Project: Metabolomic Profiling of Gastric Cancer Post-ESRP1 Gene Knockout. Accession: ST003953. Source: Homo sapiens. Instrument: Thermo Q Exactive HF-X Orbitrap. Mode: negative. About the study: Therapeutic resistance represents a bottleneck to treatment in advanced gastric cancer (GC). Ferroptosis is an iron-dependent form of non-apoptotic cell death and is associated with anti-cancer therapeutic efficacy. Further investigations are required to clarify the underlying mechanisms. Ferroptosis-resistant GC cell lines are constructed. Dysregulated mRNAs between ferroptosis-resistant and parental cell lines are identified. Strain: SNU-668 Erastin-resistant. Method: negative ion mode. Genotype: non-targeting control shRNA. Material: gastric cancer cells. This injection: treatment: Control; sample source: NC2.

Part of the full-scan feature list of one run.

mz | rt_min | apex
99.9247 | 6.78 | 7.9e6
129.9747 | 6.79 | 4.4e6
146.9650 | 6.80 | 9.7e7
102.9557 | 6.82 | 1.1e7
100.9325 | 6.83 | 1.6e7
80.9738 | 6.84 | 3.4e7
113.9252 | 6.85 | 3.7e6
116.9198 | 6.86 | 8.4e6
129.9748 | 6.86 | 4.7e6
80.9738 | 6.88 | 3.5e7
80.9157 | 6.88 | 8.2e6
116.9201 | 6.88 | 7.6e6
135.9199 | 6.91 | 4.0e6
146.9650 | 6.92 | 1.1e8
100.9325 | 6.92 | 1.8e7
121.9430 | 6.95 | 1.4e7
80.9157 | 6.95 | 7.5e6
113.9252 | 6.95 | 4.2e6
112.9845 | 6.96 | 1.3e7
104.9528 | 6.96 | 4.2e6
146.9650 | 6.97 | 1.1e8
102.9557 | 6.97 | 1.3e7
99.9247 | 6.97 | 1.0e7
144.9225 | 6.97 | 7.0e6
129.9748 | 6.98 | 5.1e6
80.9157 | 7.05 | 8.4e6
99.9247 | 7.06 | 7.7e6
129.9748 | 7.06 | 5.0e6
91.0025 | 7.09 | 1.9e7
99.9247 | 7.10 | 8.5e6
146.9650 | 7.11 | 1.1e8
116.9198 | 7.11 | 8.9e6
113.9251 | 7.11 | 4.4e6
99.9247 | 7.12 | 9.9e6
129.9747 | 7.12 | 4.8e6
104.9527 | 7.12 | 4.7e6
102.9557 | 7.15 | 1.3e7
108.9008 | 7.16 | 7.1e6
146.9649 | 7.17 | 1.2e8
129.9747 | 7.19 | 5.3e6
80.9738 | 7.22 | 3.8e7
92.9269 | 7.23 | 4.0e7
119.9459 | 7.23 | 4.6e7
146.9649 | 7.24 | 1.2e8
102.9557 | 7.25 | 1.5e7
112.9845 | 7.25 | 8.0e6
104.9527 | 7.25 | 5.4e6
94.9239 | 7.26 | 2.9e7
92.9269 | 7.27 | 4.2e7
96.9210 | 7.27 | 5.2e6
163.8963 | 7.27 | 3.8e6
146.9650 | 7.27 | 1.2e8
121.9430 | 7.27 | 1.6e7
80.9737 | 7.28 | 4.0e7
82.9708 | 7.28 | 1.8e7
80.9157 | 7.28 | 8.3e6
108.9008 | 7.29 | 1.3e7
110.8978 | 7.29 | 9.3e6
135.9199 | 7.29 | 7.3e6
162.9390 | 7.29 | 5.0e6
78.9178 | 7.31 | 8.1e6
124.9829 | 7.31 | 5.2e6
209.9484 | 7.32 | 7.7e8
269.8913 | 7.32 | 1.0e7
241.7575 | 7.32 | 9.8e6
243.7547 | 7.32 | 6.1e6
239.7599 | 7.32 | 5.5e6
296.9100 | 7.32 | 5.2e6
197.8073 | 7.33 | 3.4e8
195.8102 | 7.33 | 2.6e8
201.8014 | 7.33 | 3.6e7
193.8148 | 7.33 | 1.7e7
207.8107 | 7.33 | 9.9e6
211.8049 | 7.33 | 4.6e6
175.8389 | 7.33 | 4.5e6
173.8418 | 7.33 | 4.3e6
153.8676 | 7.34 | 5.4e7
172.8416 | 7.34 | 4.1e7
174.8387 | 7.34 | 4.1e7
155.8647 | 7.34 | 3.7e7
303.8714 | 7.34 | 2.5e7
176.8358 | 7.34 | 1.5e7
307.8657 | 7.34 | 7.6e6
157.8617 | 7.34 | 7.0e6
154.8678 | 7.34 | 7.0e6
228.8770 | 7.34 | 4.9e6
226.8791 | 7.34 | 4.8e6
313.9003 | 7.34 | 4.6e6
156.8648 | 7.34 | 4.5e6
182.9294 | 7.35 | 3.9e8
160.8411 | 7.35 | 5.0e7
286.8813 | 7.35 | 1.8e7
186.9239 | 7.35 | 1.8e7
192.9582 | 7.35 | 1.7e7
164.8352 | 7.35 | 1.4e7
290.8757 | 7.35 | 5.9e6
80.9157 | 7.35 | 3.9e6
206.9077 | 7.35 | 3.8e6
278.8496 | 7.35 | 5.8e7
162.8382 | 7.35 | 4.7e7
276.8525 | 7.35 | 4.5e7
282.8442 | 7.35 | 6.4e6
292.7990 | 7.35 | 4.3e6
139.9207 | 7.36 | 2.1e7
260.8632 | 7.36 | 1.1e7
268.7617 | 7.36 | 3.8e6
298.7711 | 7.37 | 1.2e7
370.7750 | 7.37 | 4.2e6
325.7899 | 7.37 | 3.8e6
251.8306 | 7.38 | 1.3e8
249.8335 | 7.38 | 8.3e7
132.8853 | 7.38 | 8.2e7
302.7653 | 7.38 | 2.9e7
300.7682 | 7.38 | 2.9e7
255.8249 | 7.38 | 2.8e7
158.9080 | 7.38 | 1.9e7
347.7503 | 7.38 | 1.8e7
316.7372 | 7.38 | 1.6e7
345.7531 | 7.38 | 1.5e7
152.9720 | 7.38 | 8.2e6
343.7561 | 7.38 | 7.6e6
372.7720 | 7.38 | 7.5e6
306.7597 | 7.38 | 7.4e6
424.6829 | 7.38 | 7.0e6
346.7539 | 7.38 | 6.1e6
299.7719 | 7.38 | 5.2e6
94.9300 | 7.38 | 4.7e6
326.7659 | 7.38 | 4.5e6
404.7193 | 7.38 | 4.4e6
432.7143 | 7.38 | 4.0e6
270.7589 | 7.38 | 3.9e6
224.8115 | 7.39 | 2.5e8
128.8911 | 7.39 | 1.9e8
138.9200 | 7.39 | 1.5e8
222.8144 | 7.39 | 1.3e8
140.9171 | 7.39 | 1.1e8
232.8432 | 7.39 | 1.0e8
228.8058 | 7.39 | 9.0e7
261.8595 | 7.39 | 4.9e7
320.7313 | 7.39 | 4.8e7
259.8624 | 7.39 | 4.3e7
318.7342 | 7.39 | 4.1e7
110.9249 | 7.39 | 1.8e7
319.7350 | 7.39 | 1.5e7
324.7257 | 7.39 | 1.4e7
312.7943 | 7.39 | 1.2e7
328.7631 | 7.39 | 1.1e7
301.7690 | 7.39 | 1.0e7
327.7871 | 7.39 | 7.1e6
311.7979 | 7.39 | 6.4e6
406.7167 | 7.39 | 5.8e6
422.6857 | 7.39 | 5.3e6
434.7113 | 7.39 | 4.7e6
428.6770 | 7.39 | 4.5e6
396.6878 | 7.39 | 3.8e6
238.8347 | 7.39 | 3.4e7
141.9178 | 7.39 | 1.3e7
338.7917 | 7.39 | 7.1e6
308.8000 | 7.39 | 7.1e6
265.8540 | 7.39 | 5.8e6
332.7573 | 7.39 | 5.5e6
206.8453 | 7.39 | 3.7e6
351.7448 | 7.39 | 3.7e6
155.9102 | 7.40 | 2.2e8
234.8404 | 7.40 | 1.6e8
159.9045 | 7.40 | 4.1e7
310.7971 | 7.40 | 1.6e7
336.7949 | 7.40 | 3.9e6
184.9339 | 7.40 | 3.7e6
112.9220 | 7.41 | 1.2e7
442.7431 | 7.41 | 9.5e6
446.7374 | 7.41 | 6.5e6
445.7412 | 7.41 | 4.9e6
269.8913 | 7.42 | 3.0e7
348.8206 | 7.42 | 9.6e6
452.7719 | 7.42 | 8.6e6
454.7692 | 7.42 | 7.3e6
346.8236 | 7.42 | 6.5e6
456.7664 | 7.42 | 5.3e6
320.8258 | 7.42 | 4.5e6
453.7730 | 7.42 | 4.5e6
455.7701 | 7.42 | 4.1e6
244.8694 | 7.43 | 1.3e8
242.8722 | 7.43 | 1.1e8
165.9390 | 7.43 | 2.1e7
248.8637 | 7.43 | 1.5e7
358.8495 | 7.43 | 1.3e7
356.8524 | 7.43 | 9.5e6
462.8008 | 7.43 | 9.4e6
273.8857 | 7.43 | 8.6e6
460.8036 | 7.43 | 5.1e6
578.7786 | 7.43 | 4.1e6
576.7810 | 7.43 | 3.9e6
357.8533 | 7.43 | 3.8e6
148.9488 | 7.43 | 9.5e7
368.8781 | 7.43 | 2.2e7
149.9495 | 7.43 | 1.2e7
472.8295 | 7.43 | 9.8e6
377.9109 | 7.43 | 9.2e6
367.8820 | 7.43 | 8.4e6
